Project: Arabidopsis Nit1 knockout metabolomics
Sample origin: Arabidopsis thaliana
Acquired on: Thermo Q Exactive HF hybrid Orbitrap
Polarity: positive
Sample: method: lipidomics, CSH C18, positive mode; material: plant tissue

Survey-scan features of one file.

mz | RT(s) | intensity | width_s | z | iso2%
223.389 | 389 | 1.3e6 | 3 | 2 | -
1000.736 | 389 | 1.2e6 | 3 | 1 | 30
820.550 | 389 | 1.1e6 | 4 | 1 | -
981.653 | 389 | 1.0e6 | 4 | 1 | -
223.639 | 389 | 9.2e5 | 3 | - | -
980.648 | 389 | 9.1e5 | 4 | - | -
875.571 | 389 | 8.2e5 | 3 | 1 | -
994.665 | 389 | 7.3e5 | 4 | 1 | -
191.071 | 389 | 6.4e5 | 20 | - | -
974.723 | 389 | 5.0e5 | 2 | 1 | -
615.245 | 389 | 5.0e5 | 2 | - | -
532.440 | 389 | 4.5e5 | 8 | 1 | -
908.528 | 389 | 4.0e5 | 4 | 1 | -
614.241 | 389 | 3.8e5 | 2 | - | -
393.291 | 389 | 3.6e5 | 17 | - | -
141.001 | 391 | 3.9e6 | 40 | - | -
214.102 | 391 | 1.3e6 | 20 | - | -
619.530 | 391 | 5.9e5 | 3 | 1 | -
983.513 | 391 | 3.3e5 | 4 | - | -
180.160 | 391 | 3.2e5 | 7 | - | -
973.484 | 391 | 3.1e5 | 3 | - | -
568.428 | 392 | 3.4e6 | 6 | - | -
548.505 | 392 | 3.3e5 | 4 | - | -
536.614 | 392 | 3.2e5 | 4 | 1 | -
664.589 | 392 | 7.1e5 | 4 | 1 | -
781.582 | 392 | 5.4e5 | 3 | 1 | -
854.665 | 392 | 5.2e5 | 5 | 1 | -
657.486 | 392 | 3.8e5 | 3 | - | -
214.109 | 392 | 3.5e5 | 7 | - | -
159.031 | 392 | 8.8e5 | 61 | - | -
413.267 | 393 | 1.6e6 | 11 | 1 | -
696.593 | 393 | 7.0e5 | 3 | 1 | 10
782.646 | 393 | 5.3e5 | 4 | 1 | -
867.544 | 393 | 4.5e5 | 4 | 1 | -
667.528 | 393 | 4.4e5 | 4 | 1 | -
701.550 | 393 | 3.6e5 | 3 | 1 | -
447.834 | 394 | 4.8e5 | 3 | 2 | -
411.784 | 394 | 3.7e5 | 5 | - | -
216.923 | 394 | 3.4e5 | 4 | - | -
679.432 | 395 | 8.8e5 | 4 | 1 | 8
317.115 | 395 | 3.3e5 | 8 | - | -
214.102 | 395 | 1.3e6 | 5 | - | -
846.599 | 395 | 1.2e6 | 4 | 1 | -
1029.702 | 395 | 6.2e5 | 4 | 1 | 32
214.106 | 395 | 6.1e5 | 9 | - | -
868.584 | 395 | 4.4e5 | 3 | 1 | -
213.232 | 395 | 3.9e5 | 3 | - | -
214.953 | 395 | 3.8e5 | 4 | - | -
214.071 | 395 | 3.5e5 | 7 | - | -
163.133 | 395 | 1.8e6 | 22 | - | -
434.826 | 395 | 3.5e5 | 3 | 2 | -
848.660 | 396 | 3.2e6 | 4 | 1 | 15
363.269 | 396 | 1.6e6 | 3 | 1 | -
654.604 | 396 | 1.6e6 | 7 | 1 | -
807.596 | 396 | 8.3e5 | 3 | 1 | 18
350.255 | 396 | 6.8e5 | 61 | - | -
429.316 | 396 | 3.4e5 | 3 | - | -
826.678 | 397 | 1.8e6 | 4 | 1 | 18
820.585 | 397 | 1.3e6 | 5 | 1 | 6
676.586 | 397 | 9.7e5 | 6 | 1 | -
325.221 | 397 | 6.0e5 | 44 | - | -
800.659 | 397 | 5.9e5 | 5 | 1 | 29
411.280 | 397 | 5.8e5 | 4 | - | -
562.535 | 397 | 1.6e6 | 3 | 1 | 5
608.578 | 397 | 5.6e5 | 4 | 1 | -
285.258 | 397 | 4.7e5 | 3 | 1 | -
214.032 | 397 | 3.8e5 | 16 | - | -
585.501 | 398 | 1.3e6 | 4 | 1 | 6
580.546 | 398 | 9.1e5 | 4 | 1 | 7
327.305 | 398 | 7.9e5 | 3 | 1 | -
822.644 | 398 | 6.9e5 | 4 | 1 | -
842.566 | 398 | 6.2e5 | 4 | 1 | -
940.725 | 398 | 4.1e5 | 4 | 1 | -
629.513 | 399 | 5.6e5 | 4 | 1 | -
624.557 | 400 | 7.8e5 | 4 | 1 | -
226.952 | 400 | 3.9e5 | 11 | - | -
812.693 | 401 | 3.5e6 | 3 | 1 | 16
767.631 | 401 | 2.1e6 | 4 | 1 | 18
766.653 | 401 | 1.7e6 | 3 | - | -
805.590 | 401 | 1.3e6 | 4 | 1 | -
788.609 | 401 | 8.2e5 | 3 | - | -
667.545 | 401 | 6.0e5 | 3 | 1 | -
847.574 | 401 | 5.8e5 | 2 | 1 | -
205.123 | 401 | 4.6e5 | 4 | - | -
489.374 | 401 | 4.2e5 | 3 | 1 | -
271.242 | 401 | 3.9e5 | 3 | - | -
748.615 | 401 | 3.7e5 | 4 | - | -
463.358 | 401 | 3.7e5 | 3 | - | -
366.264 | 401 | 1.8e6 | 60 | - | -
191.107 | 401 | 1.5e6 | 3 | 1 | -
811.673 | 401 | 8.6e5 | 4 | - | -
599.483 | 401 | 5.9e5 | 4 | 1 | -
407.368 | 401 | 5.9e5 | 4 | 1 | -
475.431 | 401 | 5.5e5 | 4 | - | -
151.076 | 401 | 5.2e5 | 4 | - | -
557.436 | 401 | 5.1e5 | 2 | 1 | -
1022.743 | 401 | 4.7e5 | 4 | - | -
339.305 | 401 | 4.6e5 | 7 | 1 | -
531.420 | 401 | 4.5e5 | 3 | 1 | -
196.161 | 401 | 3.2e5 | 4 | - | -
480.514 | 402 | 2.3e6 | 4 | 1 | -
892.686 | 403 | 3.9e6 | 3 | 1 | 15
816.648 | 403 | 7.1e5 | 5 | 1 | -
693.565 | 403 | 3.9e5 | 3 | 1 | -
834.601 | 403 | 3.7e5 | 3 | - | -
1029.702 | 403 | 3.7e5 | 3 | 1 | -
230.141 | 403 | 3.5e5 | 22 | - | -
573.489 | 403 | 3.2e5 | 3 | 1 | -
708.651 | 403 | 8.3e5 | 6 | 1 | -
692.599 | 403 | 4.1e5 | 4 | 1 | -
214.109 | 403 | 3.4e5 | 14 | - | -
812.618 | 403 | 2.0e6 | 4 | 1 | 13
165.128 | 403 | 6.9e5 | 4 | - | -
149.060 | 403 | 3.6e5 | 3 | - | -
477.422 | 403 | 3.2e5 | 3 | - | -
553.461 | 404 | 4.1e5 | 4 | 1 | -
419.352 | 404 | 1.6e6 | 3 | 1 | -
531.478 | 404 | 1.1e6 | 4 | 1 | -
137.123 | 404 | 6.0e5 | 3 | - | -
576.536 | 405 | 3.3e6 | 4 | 1 | 8
569.435 | 405 | 1.3e6 | 4 | - | -
424.794 | 405 | 8.0e5 | 4 | - | -
575.516 | 405 | 4.8e5 | 3 | - | -
882.644 | 405 | 4.0e5 | 6 | - | -
137.127 | 405 | 3.8e5 | 3 | - | -
211.168 | 405 | 3.7e5 | 4 | - | -
868.678 | 405 | 2.5e6 | 9 | - | -
163.133 | 405 | 1.9e6 | 20 | - | -
367.268 | 405 | 4.9e5 | 29 | - | -
907.595 | 407 | 3.0e6 | 3 | 1 | 20
891.540 | 407 | 2.8e6 | 3 | 1 | -
586.541 | 407 | 1.7e6 | 3 | 1 | 9
551.503 | 407 | 1.0e6 | 3 | 1 | -
820.548 | 407 | 3.8e5 | 3 | 1 | -
895.558 | 407 | 3.6e5 | 6 | - | -
217.386 | 407 | 3.5e5 | 3 | - | -
194.121 | 407 | 3.2e5 | 15 | - | -
591.497 | 407 | 2.2e6 | 3 | 1 | 8
410.778 | 407 | 9.5e5 | 3 | 2 | -
478.390 | 407 | 9.3e5 | 36 | - | -
934.657 | 407 | 5.7e5 | 6 | 1 | -
167.034 | 407 | 3.7e5 | 6 | - | -
131.163 | 408 | 1.9e6 | 17 | - | -
491.446 | 408 | 1.4e6 | 4 | 1 | -
924.629 | 408 | 5.9e5 | 5 | 1 | 39
141.001 | 409 | 3.8e6 | 4 | - | -
324.217 | 409 | 3.0e6 | 60 | - | -
200.074 | 409 | 7.3e5 | 61 | - | -
579.583 | 410 | 4.0e5 | 4 | 1 | -
552.433 | 410 | 9.8e5 | 6 | - | -
436.343 | 410 | 8.1e5 | 30 | 1 | -
693.565 | 410 | 2.4e6 | 3 | 1 | 14
758.223 | 410 | 1.1e6 | 3 | 1 | 59
640.589 | 410 | 9.1e5 | 4 | 1 | -
688.610 | 410 | 7.3e5 | 6 | 1 | -
869.681 | 410 | 7.1e5 | 8 | - | -
633.486 | 410 | 6.9e5 | 4 | 1 | 9
313.274 | 410 | 6.7e5 | 4 | 1 | -
577.519 | 411 | 7.6e5 | 3 | 1 | -
550.630 | 411 | 7.1e5 | 4 | 1 | -
339.290 | 411 | 5.5e5 | 5 | 1 | -
784.661 | 411 | 4.7e5 | 4 | - | -
749.624 | 411 | 4.4e5 | 5 | 1 | -
789.617 | 411 | 4.3e5 | 5 | 1 | -
1023.711 | 411 | 3.2e5 | 6 | - | -
214.102 | 412 | 1.3e6 | 18 | - | -
872.637 | 412 | 2.4e6 | 5 | 1 | 16
842.665 | 412 | 1.2e6 | 4 | 1 | -
894.620 | 412 | 9.2e5 | 6 | 1 | 17
916.603 | 412 | 5.3e5 | 5 | 1 | -
323.197 | 412 | 3.4e5 | 30 | - | -
976.738 | 413 | 6.0e5 | 3 | 1 | 12
191.107 | 413 | 4.5e5 | 3 | - | -
664.625 | 413 | 1.9e6 | 3 | 1 | 12
214.954 | 413 | 3.9e5 | 4 | - | -
213.231 | 413 | 3.6e5 | 5 | - | -
686.607 | 414 | 1.5e6 | 3 | 1 | -
638.609 | 414 | 1.1e6 | 4 | 1 | -
848.581 | 414 | 8.4e5 | 5 | 1 | -
660.591 | 414 | 6.5e5 | 4 | 1 | -
1002.754 | 414 | 3.9e5 | 3 | - | -
808.549 | 414 | 3.5e5 | 4 | 1 | -
279.177 | 414 | 3.1e5 | 47 | - | -
424.794 | 415 | 1.4e6 | 7 | 2 | -
214.148 | 415 | 3.7e5 | 20 | - | -
857.628 | 415 | 1.8e6 | 4 | 1 | 20
226.952 | 415 | 5.4e5 | 13 | - | -
214.099 | 416 | 1.3e6 | 3 | - | -
214.030 | 416 | 3.4e5 | 6 | - | -
850.676 | 417 | 1.3e6 | 4 | 1 | 107
828.694 | 417 | 9.8e5 | 4 | 1 | 15
228.105 | 417 | 7.9e5 | 59 | - | -
682.636 | 417 | 7.4e5 | 3 | 1 | -
704.617 | 417 | 4.7e5 | 4 | 1 | 28
812.617 | 417 | 3.2e5 | 4 | 1 | -
869.559 | 417 | 3.9e6 | 4 | 1 | -
413.267 | 417 | 1.8e6 | 28 | 1 | -
823.568 | 417 | 4.0e5 | 8 | - | -
805.611 | 417 | 3.9e5 | 3 | 1 | -
887.569 | 418 | 2.1e6 | 4 | 1 | 21
411.786 | 418 | 1.2e6 | 6 | 2 | -
891.540 | 418 | 6.4e5 | 4 | 1 | -
901.549 | 418 | 1.4e6 | 4 | 1 | -
822.565 | 418 | 8.5e5 | 10 | - | -
909.554 | 418 | 5.4e5 | 4 | 1 | -
923.531 | 418 | 4.7e5 | 3 | 1 | -
410.779 | 418 | 3.3e5 | 6 | - | -
216.923 | 419 | 4.5e5 | 9 | - | -
214.080 | 420 | 1.6e6 | 26 | - | -
214.071 | 420 | 3.7e5 | 5 | - | -
130.161 | 420 | 3.3e5 | 40 | - | -
392.288 | 421 | 2.4e6 | 61 | - | -
870.599 | 421 | 1.3e6 | 3 | - | -
669.544 | 421 | 9.3e5 | 2 | 1 | -
281.165 | 421 | 8.9e5 | 62 | - | -
666.605 | 421 | 8.7e5 | 4 | 1 | -
648.536 | 421 | 8.2e5 | 3 | 1 | -
664.589 | 421 | 8.1e5 | 3 | 1 | -
191.071 | 421 | 6.2e5 | 5 | - | -
659.502 | 421 | 6.0e5 | 4 | 1 | 11
850.624 | 421 | 5.6e5 | 3 | - | -
341.306 | 421 | 4.8e5 | 4 | 1 | -
132.138 | 421 | 4.3e5 | 59 | - | -
425.378 | 421 | 4.3e5 | 3 | 1 | -
338.342 | 421 | 4.0e5 | 5 | - | -
603.536 | 421 | 3.6e5 | 4 | - | -
352.249 | 421 | 3.4e5 | 10 | - | -
631.510 | 421 | 3.1e5 | 2 | - | -
693.565 | 421 | 4.0e5 | 3 | 1 | -
906.702 | 422 | 7.6e5 | 4 | 1 | -
769.488 | 422 | 7.2e5 | 7 | - | -
884.719 | 422 | 4.5e5 | 4 | 1 | -
1007.717 | 422 | 4.1e5 | 3 | 1 | -
194.121 | 422 | 3.2e5 | 7 | - | -
494.530 | 423 | 8.5e5 | 4 | 1 | -
803.629 | 423 | 3.2e5 | 3 | - | -
279.141 | 423 | 3.1e5 | 42 | - | -
822.600 | 423 | 3.4e6 | 4 | 1 | 13
806.535 | 423 | 8.3e5 | 5 | 1 | -
858.704 | 424 | 1.2e6 | 4 | 1 | 19
868.681 | 424 | 9.6e5 | 4 | 1 | 26
1057.733 | 424 | 3.5e5 | 3 | 1 | 22
195.158 | 424 | 3.1e5 | 26 | - | -
880.686 | 424 | 2.1e6 | 4 | 1 | 17
844.582 | 424 | 1.1e6 | 5 | 1 | 16
214.074 | 425 | 6.8e5 | 6 | - | -
217.970 | 425 | 3.8e5 | 6 | - | -
214.145 | 425 | 3.2e5 | 5 | - | -
214.109 | 425 | 3.8e5 | 8 | - | -
573.489 | 426 | 4.1e5 | 3 | 1 | -
784.661 | 426 | 3.1e6 | 3 | 1 | 18
1024.760 | 426 | 1.2e6 | 4 | 1 | 28
798.641 | 426 | 1.1e6 | 6 | - | -
1029.715 | 426 | 7.1e5 | 3 | 1 | 44
187.058 | 426 | 6.5e5 | 60 | - | -
575.505 | 426 | 5.8e5 | 3 | 1 | -
750.627 | 426 | 4.5e5 | 3 | - | -
812.692 | 426 | 3.2e5 | 3 | 1 | -
789.616 | 427 | 1.7e6 | 4 | 1 | 16
411.786 | 427 | 9.1e5 | 4 | 2 | -
188.055 | 427 | 6.3e5 | 45 | - | -
746.610 | 427 | 8.1e5 | 4 | - | -
214.071 | 427 | 3.9e5 | 4 | - | -
749.622 | 428 | 9.0e5 | 4 | - | -
803.597 | 428 | 6.7e5 | 5 | 1 | -
799.644 | 428 | 5.2e5 | 6 | - | -
317.115 | 428 | 5.0e5 | 27 | - | -
594.602 | 428 | 2.6e6 | 4 | 1 | -
616.584 | 428 | 3.7e5 | 3 | - | -
214.102 | 429 | 1.3e6 | 15 | - | -
242.121 | 429 | 6.5e5 | 63 | - | -
160.023 | 429 | 6.4e5 | 27 | - | -
302.145 | 429 | 1.3e6 | 12 | 1 | -
615.581 | 430 | 1.0e6 | 3 | - | -
680.704 | 430 | 7.8e5 | 4 | 1 | -
216.923 | 430 | 4.5e5 | 7 | - | -
276.199 | 430 | 3.2e5 | 53 | - | -
226.952 | 430 | 6.0e5 | 7 | - | -
845.628 | 431 | 2.0e6 | 4 | 1 | 18
279.145 | 431 | 3.1e5 | 23 | - | -
470.436 | 431 | 7.9e5 | 3 | 1 | -
688.623 | 432 | 4.9e5 | 3 | 1 | -
840.672 | 433 | 3.6e6 | 3 | 1 | 20
787.601 | 433 | 3.4e6 | 4 | 1 | -
666.640 | 433 | 1.6e6 | 3 | 1 | -
448.841 | 433 | 7.4e5 | 3 | 2 | -
640.624 | 433 | 7.3e5 | 2 | 1 | -
810.676 | 433 | 6.5e5 | 3 | 1 | -
896.674 | 433 | 5.6e5 | 3 | 1 | -
383.368 | 433 | 3.9e5 | 3 | - | -
852.649 | 433 | 1.4e6 | 3 | 1 | -
704.617 | 433 | 1.1e6 | 3 | - | -
678.641 | 433 | 3.6e5 | 2 | - | -
708.651 | 433 | 1.3e6 | 4 | 1 | -
425.802 | 433 | 1.3e6 | 4 | - | -
765.617 | 433 | 9.9e5 | 2 | 1 | -
593.277 | 433 | 9.8e5 | 7 | 1 | -
909.527 | 433 | 8.9e5 | 4 | 1 | -
895.562 | 434 | 2.3e6 | 8 | - | -
873.659 | 434 | 1.0e6 | 3 | - | -
214.106 | 434 | 6.2e5 | 10 | - | -
857.552 | 434 | 1.0e6 | 2 | - | -
856.549 | 435 | 1.2e6 | 6 | - | -
304.214 | 435 | 8.4e5 | 4 | - | -
872.026 | 435 | 8.3e5 | 5 | - | -
841.910 | 435 | 6.7e5 | 5 | - | -
233.112 | 435 | 6.7e5 | 4 | - | -
218.642 | 436 | 3.5e5 | 6 | - | -
870.563 | 436 | 1.4e6 | 6 | - | -
812.559 | 436 | 1.1e6 | 6 | 1 | -
872.103 | 436 | 9.4e5 | 4 | - | -
878.670 | 436 | 9.3e5 | 3 | - | -
841.930 | 436 | 8.8e5 | 6 | - | -
784.548 | 436 | 6.2e5 | 4 | - | -
218.648 | 436 | 4.4e5 | 5 | - | -
214.101 | 436 | 1.3e6 | 5 | - | -
304.209 | 437 | 8.8e5 | 4 | - | -
765.617 | 438 | 5.1e5 | 2 | - | -
323.197 | 438 | 4.2e5 | 9 | - | -
871.703 | 438 | 2.8e6 | 6 | 1 | -
425.802 | 438 | 2.0e6 | 4 | 2 | -
828.692 | 438 | 1.3e6 | 4 | 1 | -
978.753 | 438 | 1.0e6 | 3 | 1 | -
684.642 | 438 | 8.7e5 | 2 | - | -
850.597 | 438 | 8.4e5 | 3 | 1 | -
896.563 | 438 | 5.9e5 | 8 | - | -
575.504 | 438 | 4.3e5 | 3 | - | -
704.616 | 439 | 9.8e5 | 3 | - | -
868.645 | 439 | 6.0e5 | 3 | - | -
411.786 | 439 | 5.0e5 | 2 | 2 | -
840.647 | 439 | 9.3e5 | 3 | - | -
951.514 | 439 | 3.5e5 | 2 | - | -
131.163 | 440 | 2.2e6 | 27 | - | -
214.109 | 440 | 4.2e5 | 7 | - | -
214.101 | 440 | 1.2e6 | 6 | - | -
226.951 | 440 | 4.4e5 | 4 | - | -
787.601 | 441 | 3.3e6 | 5 | 1 | 16
898.735 | 441 | 1.9e6 | 5 | 1 | 17
413.267 | 441 | 1.7e6 | 8 | 1 | -
920.717 | 441 | 1.1e6 | 3 | 1 | 20
841.650 | 441 | 4.2e5 | 3 | - | -
721.597 | 441 | 9.4e5 | 4 | 1 | 10
214.106 | 441 | 5.5e5 | 6 | - | -
214.080 | 442 | 1.5e6 | 4 | - | -
198.177 | 442 | 3.3e5 | 3 | - | -
902.551 | 442 | 6.1e5 | 5 | - | -
530.528 | 442 | 4.6e5 | 3 | 1 | -
814.633 | 443 | 1.1e6 | 4 | 1 | -
716.641 | 443 | 5.2e5 | 4 | - | -
859.644 | 443 | 3.7e6 | 3 | 1 | 19
901.548 | 443 | 8.7e5 | 5 | - | -
765.617 | 443 | 7.9e5 | 3 | 1 | -
595.651 | 443 | 7.5e5 | 3 | 1 | -
810.677 | 443 | 7.2e5 | 4 | 1 | 24
409.383 | 443 | 6.4e5 | 4 | 1 | -
952.660 | 443 | 4.3e5 | 3 | 1 | 39
553.604 | 443 | 3.9e5 | 3 | 1 | -
608.542 | 443 | 3.7e5 | 3 | - | -
279.141 | 443 | 3.3e5 | 5 | - | -
695.617 | 443 | 3.3e5 | 3 | - | -
609.545 | 443 | 3.1e5 | 2 | - | -
304.210 | 444 | 3.3e5 | 3 | - | -
710.667 | 444 | 3.6e6 | 4 | 1 | 17
694.614 | 444 | 4.3e5 | 3 | - | -
447.348 | 444 | 3.3e5 | 4 | - | -
856.694 | 445 | 3.7e6 | 5 | 1 | -
397.383 | 445 | 2.3e6 | 4 | 1 | -
814.672 | 445 | 1.6e6 | 4 | - | -
894.027 | 445 | 6.3e5 | 4 | - | -
395.368 | 445 | 4.3e5 | 4 | - | -
816.678 | 445 | 4.1e5 | 3 | - | -
214.102 | 445 | 1.1e6 | 5 | - | -
593.276 | 445 | 7.2e5 | 5 | - | -
878.696 | 445 | 5.2e5 | 3 | - | -
865.532 | 445 | 3.2e5 | 2 | - | -
815.675 | 446 | 9.4e5 | 4 | - | -
895.031 | 446 | 8.8e5 | 4 | - | -
961.544 | 446 | 3.3e5 | 5 | - | -
218.140 | 446 | 2.8e6 | 4 | - | -
808.549 | 446 | 2.8e6 | 4 | 1 | -
217.896 | 446 | 2.7e6 | 4 | 2 | -
218.147 | 446 | 1.7e6 | 4 | - | -
313.274 | 446 | 1.0e6 | 4 | 1 | -
413.801 | 446 | 4.4e5 | 2 | - | -
904.943 | 446 | 3.9e5 | 3 | - | -
613.572 | 447 | 1.2e6 | 4 | - | -
341.305 | 447 | 1.1e6 | 3 | 1 | -
597.545 | 447 | 9.8e5 | 4 | 1 | -
642.605 | 447 | 9.3e5 | 4 | 1 | -
635.502 | 447 | 7.2e5 | 2 | - | -
840.967 | 447 | 6.2e5 | 4 | - | -
870.566 | 447 | 6.1e5 | 2 | - | -
129.102 | 447 | 5.6e5 | 138 | - | -
856.549 | 447 | 5.6e5 | 3 | 1 | -
871.112 | 447 | 3.7e5 | 4 | 3 | -
909.528 | 447 | 7.4e5 | 6 | 1 | -
214.101 | 448 | 1.1e6 | 4 | - | -
784.659 | 448 | 3.1e6 | 5 | 1 | 16
1000.759 | 448 | 1.4e6 | 4 | 1 | -
573.489 | 448 | 8.0e5 | 5 | 1 | -
